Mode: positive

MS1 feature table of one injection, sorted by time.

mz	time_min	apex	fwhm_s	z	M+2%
82.727	1.51	8.2e4	29	-	-
300.198	1.54	4.9e5	12	2	-
78.174	1.54	4.2e5	9	-	-
716.522	1.54	3.8e5	23	1	-
90.177	1.54	3.7e5	14	-	-
89.953	1.54	3.5e5	20	-	-
87.734	1.54	3.5e5	15	-	-
742.573	1.54	3.4e5	26	1	-
720.550	1.54	3.4e5	24	1	-
864.645	1.54	2.9e5	21	1	-
351.577	1.54	2.9e5	17	-	-
82.955	1.54	2.8e5	20	-	-
824.614	1.54	2.8e5	21	1	-
820.583	1.54	2.7e5	15	1	-
731.604	1.54	2.6e5	33	-	-
87.063	1.54	2.5e5	20	-	-
79.840	1.54	2.5e5	21	-	-
92.508	1.54	2.2e5	15	-	-
778.536	1.54	2.1e5	23	1	-
88.512	1.54	2.1e5	20	-	-
728.521	1.54	2.0e5	18	1	-
526.361	1.54	2.0e5	15	2	-
90.290	1.54	2.0e5	11	-	-
89.618	1.54	1.9e5	17	-	-
764.521	1.54	1.8e5	20	1	-
88.288	1.54	1.8e5	15	-	-
81.170	1.54	1.6e5	18	-	-
738.541	1.54	1.6e5	29	-	-
743.541	1.54	1.5e5	21	-	-
92.956	1.54	1.5e5	20	-	-
868.676	1.54	1.4e5	17	-	-
702.212	1.54	1.4e5	18	-	-
81.618	1.54	1.3e5	20	-	-
92.284	1.54	1.2e5	23	-	-
88.624	1.54	1.1e5	21	-	-
90.513	1.54	1.1e5	9	-	-
81.617	1.54	1.0e5	26	-	-
684.202	1.54	9.7e4	15	-	-
471.307	1.54	9.1e4	26	-	-
78.279	1.54	8.9e4	24	-	-
800.577	1.54	8.8e4	26	-	-
123.055	1.54	8.8e4	24	-	-
85.846	1.54	8.3e4	27	-	-
95.175	1.54	8.1e4	14	-	-
85.174	1.54	7.9e4	17	-	-
84.060	1.54	7.9e4	15	-	-
86.066	1.54	7.8e4	17	-	-
86.727	1.54	7.8e4	21	-	-
738.506	1.54	7.6e4	17	-	-
84.396	1.56	4.2e5	17	-	-
690.541	1.56	3.8e5	23	1	-
125.000	1.56	3.2e5	20	-	-
84.731	1.56	2.2e5	12	-	-
760.525	1.56	2.2e5	12	-	-
85.398	1.56	2.2e5	8	-	-
78.503	1.56	2.0e5	18	-	-
883.604	1.56	1.9e5	21	-	-
732.485	1.56	1.6e5	11	-	-
371.101	1.56	1.6e5	12	-	-
83.067	1.56	1.5e5	20	-	-
728.556	1.56	1.4e5	26	-	-
223.063	1.56	1.4e5	15	-	-
312.326	1.56	1.3e5	14	-	-
824.578	1.56	1.1e5	20	-	-
818.639	1.56	1.1e5	24	-	-
79.952	1.56	1.1e5	17	-	-
826.594	1.56	1.1e5	20	-	-
123.092	1.56	9.7e4	42	-	-
82.731	1.56	9.4e4	30	-	-
78.614	1.56	8.6e4	17	-	-
599.390	1.56	8.4e4	9	-	-
83.616	1.56	8.4e4	27	-	-
87.839	1.56	7.9e4	15	-	-
94.951	1.56	7.5e4	11	-	-
761.141	1.56	7.5e4	14	-	-
83.062	1.56	7.4e4	21	-	-
80.502	1.56	7.2e4	12	-	-
389.111	1.56	7.1e4	8	-	-
784.512	1.56	6.4e4	14	-	-
801.618	1.59	3.3e5	29	1	-
392.254	1.59	2.0e5	15	-	-
327.008	1.59	1.9e5	32	-	-
890.661	1.59	1.8e5	17	-	-
825.655	1.59	1.7e5	21	1	-
828.551	1.59	1.6e5	20	1	-
84.283	1.59	1.6e5	33	-	-
714.542	1.59	1.0e5	17	-	-
760.031	1.59	8.6e4	14	-	-
555.175	1.59	6.9e4	14	-	-
78.174	1.61	4.7e5	23	-	-
678.505	1.61	4.5e5	18	1	-
776.580	1.61	3.5e5	21	1	-
811.667	1.61	3.1e5	30	1	-
380.330	1.61	2.6e5	26	1	-
781.592	1.61	2.2e5	21	-	-
650.439	1.61	2.2e5	9	-	-
78.285	1.61	2.2e5	20	-	-
87.287	1.61	2.1e5	20	-	-
82.951	1.61	1.8e5	12	-	-
477.084	1.61	1.8e5	5	-	-
